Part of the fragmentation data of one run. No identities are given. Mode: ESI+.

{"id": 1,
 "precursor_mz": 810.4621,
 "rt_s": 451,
 "peakList": {"70.065": 8, "200.139": 4, "229.154": 7, "245.117": 11, "263.140": 26, "264.143": 4, "360.192": 100, "361.195": 25, "575.284": 9, "810.458": 26}}

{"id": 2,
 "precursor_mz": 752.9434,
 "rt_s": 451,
 "peakList": {"70.065": 5, "72.081": 3, "126.055": 2, "263.140": 28, "264.143": 4, "360.193": 100, "361.196": 21, "362.198": 2, "459.261": 4, "752.942": 13}}

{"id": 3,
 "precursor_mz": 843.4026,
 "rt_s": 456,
 "peakList": {"70.065": 4, "227.103": 2, "229.154": 3, "245.115": 4, "261.125": 3, "360.192": 4, "604.294": 8, "605.297": 3, "771.415": 5, "843.399": 100}}

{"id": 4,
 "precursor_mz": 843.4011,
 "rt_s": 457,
 "peakList": {"70.065": 6, "227.102": 5, "229.155": 7, "245.114": 6, "261.124": 5, "360.192": 7, "604.294": 13, "605.301": 5, "771.418": 6, "843.398": 100}}

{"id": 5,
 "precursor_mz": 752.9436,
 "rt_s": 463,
 "peakList": {"70.065": 13, "183.150": 4, "211.145": 5, "229.155": 11, "263.140": 32, "264.143": 5, "360.192": 100, "361.196": 19, "459.260": 4, "752.940": 22}}

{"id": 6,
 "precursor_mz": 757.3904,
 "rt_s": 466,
 "peakList": {"70.065": 30, "217.135": 7, "227.103": 14, "229.155": 100, "230.158": 16, "245.114": 17, "267.134": 15, "344.182": 41, "360.192": 7, "757.385": 51}}

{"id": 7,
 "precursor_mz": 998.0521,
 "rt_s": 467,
 "peakList": {"183.151": 6, "211.144": 10, "245.114": 19, "308.195": 3, "875.496": 2, "875.999": 3, "941.007": 8, "941.511": 7, "942.016": 3, "998.051": 100}}

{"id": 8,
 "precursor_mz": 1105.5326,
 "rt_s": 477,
 "peakList": {"200.138": 1, "227.104": 1, "344.181": 3, "990.543": 2, "991.050": 2, "991.541": 1, "1105.532": 100}}

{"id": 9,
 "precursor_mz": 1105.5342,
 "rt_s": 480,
 "peakList": {"200.138": 2, "344.183": 2, "990.542": 3, "991.046": 3, "991.543": 2, "1105.530": 100}}

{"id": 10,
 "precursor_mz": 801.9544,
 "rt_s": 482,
 "peakList": {"70.066": 5, "195.112": 4, "229.154": 4, "263.140": 24, "360.193": 100, "361.196": 24, "362.198": 5, "696.398": 13, "696.904": 9, "801.951": 21}}

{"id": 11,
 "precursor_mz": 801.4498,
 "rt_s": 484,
 "peakList": {"70.066": 6, "229.155": 4, "263.140": 20, "360.193": 100, "361.195": 21, "459.261": 5, "696.399": 12, "696.902": 8, "697.400": 4, "801.450": 19}}

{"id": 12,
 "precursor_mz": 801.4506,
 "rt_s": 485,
 "peakList": {"70.065": 6, "72.081": 4, "229.156": 5, "263.140": 19, "360.193": 100, "361.196": 20, "459.262": 4, "696.401": 12, "696.903": 9, "801.449": 16}}

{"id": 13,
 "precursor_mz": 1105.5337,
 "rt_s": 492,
 "peakList": {"229.154": 1, "1105.531": 100}}

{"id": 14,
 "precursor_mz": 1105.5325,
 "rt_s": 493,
 "peakList": {"1105.531": 100}}

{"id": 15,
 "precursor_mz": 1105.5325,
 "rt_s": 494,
 "peakList": {"1105.530": 100}}

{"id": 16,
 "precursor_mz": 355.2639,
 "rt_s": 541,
 "peakList": {"81.070": 7, "95.086": 9, "105.071": 9, "107.086": 11, "119.086": 9, "133.101": 7, "145.103": 11, "147.118": 8, "159.117": 9, "355.263": 100}}

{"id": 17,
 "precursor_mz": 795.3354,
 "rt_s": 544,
 "peakList": {"70.065": 3, "245.113": 12, "246.118": 2, "409.162": 100, "410.165": 20, "411.168": 3, "555.244": 3}}

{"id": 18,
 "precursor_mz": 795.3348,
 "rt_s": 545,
 "peakList": {"245.114": 10, "246.116": 2, "409.162": 100, "410.166": 21, "411.170": 3, "555.240": 2, "556.250": 2}}

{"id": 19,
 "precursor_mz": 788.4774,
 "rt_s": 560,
 "peakList": {"278.152": 100, "279.155": 16, "280.158": 1, "296.163": 4, "533.313": 16, "534.317": 6}}

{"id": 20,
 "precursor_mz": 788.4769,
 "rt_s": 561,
 "peakList": {"278.152": 100, "279.156": 16, "280.159": 2, "296.163": 4, "533.314": 16, "534.317": 5}}

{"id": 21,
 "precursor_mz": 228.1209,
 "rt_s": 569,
 "peakList": {"201.590": 5, "207.607": 44, "208.109": 13, "216.613": 100, "217.114": 24, "225.618": 6}}

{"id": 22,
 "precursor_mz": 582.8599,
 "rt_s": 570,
 "peakList": {"229.154": 5, "376.260": 8, "395.233": 100, "395.736": 49, "396.236": 13, "404.239": 53, "404.740": 27, "405.243": 6, "582.859": 82}}

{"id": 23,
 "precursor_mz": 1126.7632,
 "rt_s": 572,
 "peakList": {"376.260": 100, "377.263": 22, "378.265": 2, "394.270": 3, "751.508": 26, "752.513": 12, "753.514": 3}}

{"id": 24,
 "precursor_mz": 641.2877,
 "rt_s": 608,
 "peakList": {"119.086": 41, "166.039": 30, "175.045": 9, "233.076": 70, "242.083": 9, "300.113": 55, "367.147": 8, "434.185": 100, "434.686": 47, "435.187": 12}}

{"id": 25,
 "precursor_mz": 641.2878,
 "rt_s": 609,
 "peakList": {"119.086": 38, "166.039": 26, "175.045": 14, "233.076": 83, "242.081": 9, "300.112": 55, "434.184": 100, "434.686": 62, "435.188": 19, "641.286": 8}}

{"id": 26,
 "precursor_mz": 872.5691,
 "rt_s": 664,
 "peakList": {"306.184": 100, "307.187": 17, "324.194": 5, "589.376": 20, "590.380": 8}}

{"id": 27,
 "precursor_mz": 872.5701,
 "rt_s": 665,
 "peakList": {"306.184": 100, "307.187": 18, "308.191": 2, "324.193": 5, "589.376": 24, "590.378": 10}}

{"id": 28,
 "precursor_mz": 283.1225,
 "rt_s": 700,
 "peakList": {"144.082": 16, "173.084": 100, "186.092": 28}}

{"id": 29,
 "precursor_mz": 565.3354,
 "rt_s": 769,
 "peakList": {"507.328": 11, "565.335": 100}}

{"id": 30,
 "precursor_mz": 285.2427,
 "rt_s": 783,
 "peakList": {"130.065": 7, "144.080": 14, "172.077": 4, "173.083": 100, "174.088": 15, "184.076": 17, "186.091": 18, "198.091": 15, "200.106": 5, "212.107": 6}}

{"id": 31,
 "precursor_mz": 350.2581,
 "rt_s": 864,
 "peakList": {"95.085": 10, "112.028": 97, "131.002": 63, "149.012": 17, "223.050": 18, "231.144": 45, "295.196": 19, "313.204": 21, "331.217": 17, "350.258": 100}}

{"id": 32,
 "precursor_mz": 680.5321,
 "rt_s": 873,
 "peakList": {"231.143": 11, "350.259": 48, "350.760": 21, "351.262": 5, "353.267": 100, "354.269": 20, "515.395": 35, "515.898": 20, "516.400": 9, "516.901": 3}}

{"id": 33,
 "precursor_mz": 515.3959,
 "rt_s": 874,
 "peakList": {"112.028": 35, "131.001": 18, "223.049": 25, "231.143": 43, "295.194": 17, "313.205": 15, "350.257": 100, "350.760": 39, "387.241": 19, "515.394": 50}}

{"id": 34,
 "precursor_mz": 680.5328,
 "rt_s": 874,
 "peakList": {"231.143": 10, "350.258": 49, "350.760": 20, "351.261": 5, "353.266": 100, "354.269": 21, "387.240": 2, "515.395": 28, "515.896": 17, "516.397": 6}}

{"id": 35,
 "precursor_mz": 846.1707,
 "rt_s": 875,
 "peakList": {"350.258": 100, "350.760": 36, "351.261": 10, "351.762": 2, "515.395": 43, "515.897": 29, "516.399": 13, "516.901": 2, "680.534": 3, "681.032": 3}}

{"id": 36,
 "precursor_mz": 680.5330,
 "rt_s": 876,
 "peakList": {"231.143": 9, "350.258": 49, "350.759": 20, "351.261": 5, "353.266": 100, "354.269": 21, "387.242": 2, "515.395": 23, "515.896": 14, "516.399": 5}}

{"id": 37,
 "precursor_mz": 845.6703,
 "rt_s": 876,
 "peakList": {"350.258": 100, "350.760": 42, "351.261": 12, "359.262": 3, "515.395": 47, "515.897": 28, "516.399": 11, "516.899": 3, "680.532": 3, "681.035": 2}}

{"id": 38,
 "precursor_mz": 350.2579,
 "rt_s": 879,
 "peakList": {"112.028": 15, "112.991": 4, "131.001": 33, "149.013": 9, "223.049": 8, "231.143": 11, "295.195": 24, "313.205": 18, "331.217": 14, "350.257": 100}}

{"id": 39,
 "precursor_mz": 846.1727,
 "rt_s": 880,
 "peakList": {"350.258": 100, "350.759": 42, "351.261": 8, "359.265": 3, "515.395": 55, "515.897": 38, "516.400": 16, "516.900": 3}}

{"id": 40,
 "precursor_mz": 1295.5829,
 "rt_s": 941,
 "peakList": {"659.287": 100, "659.791": 2, "660.292": 34, "661.295": 6, "977.435": 15, "977.937": 17, "978.437": 11, "978.941": 4, "1293.074": 4, "1295.584": 64}}

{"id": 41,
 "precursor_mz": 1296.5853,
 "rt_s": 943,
 "peakList": {"659.287": 100, "659.788": 4, "660.290": 38, "661.291": 7, "977.435": 22, "977.937": 23, "978.438": 16, "978.943": 4, "1296.587": 58}}

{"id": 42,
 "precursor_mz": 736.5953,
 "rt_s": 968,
 "peakList": {"245.158": 3, "378.289": 33, "378.791": 15, "379.293": 5, "381.297": 100, "382.301": 20, "557.441": 23, "557.944": 16, "558.445": 6, "558.948": 2}}

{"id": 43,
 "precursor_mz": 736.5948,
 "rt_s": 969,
 "peakList": {"245.159": 3, "378.290": 25, "378.791": 14, "379.293": 4, "381.298": 100, "382.302": 18, "383.306": 2, "557.443": 16, "557.945": 12, "558.445": 4}}

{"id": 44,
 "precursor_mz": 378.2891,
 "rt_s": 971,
 "peakList": {"95.086": 4, "112.028": 16, "131.002": 28, "149.012": 6, "223.050": 8, "245.160": 6, "323.226": 19, "341.236": 18, "359.249": 7, "378.290": 100}}

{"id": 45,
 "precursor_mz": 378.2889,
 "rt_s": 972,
 "peakList": {"95.085": 4, "112.028": 19, "131.001": 27, "149.013": 6, "223.050": 10, "245.159": 6, "323.225": 20, "341.235": 15, "359.248": 8, "378.288": 100}}

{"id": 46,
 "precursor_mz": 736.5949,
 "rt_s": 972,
 "peakList": {"245.158": 3, "378.289": 26, "378.791": 12, "379.292": 3, "381.297": 100, "382.301": 19, "383.303": 1, "557.442": 13, "557.943": 9, "558.445": 4}}

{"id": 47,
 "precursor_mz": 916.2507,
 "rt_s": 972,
 "peakList": {"378.289": 100, "378.790": 43, "379.292": 11, "379.793": 3, "557.441": 58, "557.943": 44, "558.444": 17, "558.945": 6, "736.596": 6, "737.097": 5}}

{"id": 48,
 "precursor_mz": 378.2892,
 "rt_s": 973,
 "peakList": {"112.028": 22, "131.001": 33, "149.013": 10, "223.049": 11, "245.160": 7, "323.226": 22, "341.237": 20, "359.246": 13, "378.289": 100}}

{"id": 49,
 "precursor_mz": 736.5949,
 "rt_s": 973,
 "peakList": {"245.159": 3, "378.289": 26, "378.791": 12, "379.294": 3, "381.297": 100, "382.301": 18, "557.443": 16, "557.944": 10, "558.446": 4, "558.947": 1}}

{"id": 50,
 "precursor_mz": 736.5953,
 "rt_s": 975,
 "peakList": {"245.160": 3, "378.289": 32, "378.790": 14, "379.292": 3, "381.297": 100, "382.300": 20, "383.303": 1, "557.441": 20, "557.943": 14, "558.444": 4}}

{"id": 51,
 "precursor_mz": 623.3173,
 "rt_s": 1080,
 "peakList": {"215.143": 16, "223.051": 100, "224.055": 14, "241.061": 13, "271.206": 17, "279.114": 43, "335.176": 14, "509.183": 16, "565.245": 27, "621.307": 67}}

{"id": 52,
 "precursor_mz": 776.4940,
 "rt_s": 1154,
 "peakList": {"91.054": 4, "111.044": 8, "119.085": 100, "120.089": 7, "129.055": 4, "133.065": 7, "731.433": 10, "732.440": 6, "776.490": 34}}

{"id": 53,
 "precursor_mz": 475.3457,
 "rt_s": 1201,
 "peakList": {"136.954": 20, "150.971": 22, "193.018": 100, "194.017": 17, "209.012": 22, "211.028": 15, "249.081": 30, "267.091": 19, "283.087": 14, "475.346": 69}}

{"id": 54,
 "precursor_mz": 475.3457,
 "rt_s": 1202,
 "peakList": {"136.955": 15, "150.970": 19, "166.966": 16, "193.018": 100, "194.018": 15, "209.013": 16, "211.029": 16, "249.080": 35, "267.091": 20, "475.347": 73}}

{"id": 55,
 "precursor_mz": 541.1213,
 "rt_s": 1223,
 "peakList": {"283.051": 4, "541.123": 100}}

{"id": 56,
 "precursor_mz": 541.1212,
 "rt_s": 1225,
 "peakList": {"200.954": 3, "283.049": 3, "541.122": 100}}

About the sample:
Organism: Burkholderia
Acquired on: impact
Preparation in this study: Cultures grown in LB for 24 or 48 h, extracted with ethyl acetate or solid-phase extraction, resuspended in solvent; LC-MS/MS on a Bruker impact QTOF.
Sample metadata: medium: LB; extract: solid-phase extraction; treatment: untreated control; strain: Burkholderia ambifaria H14274
Project: Burkholderia trimethoprim LB
Tags: Burkholderia, Trimethoprim
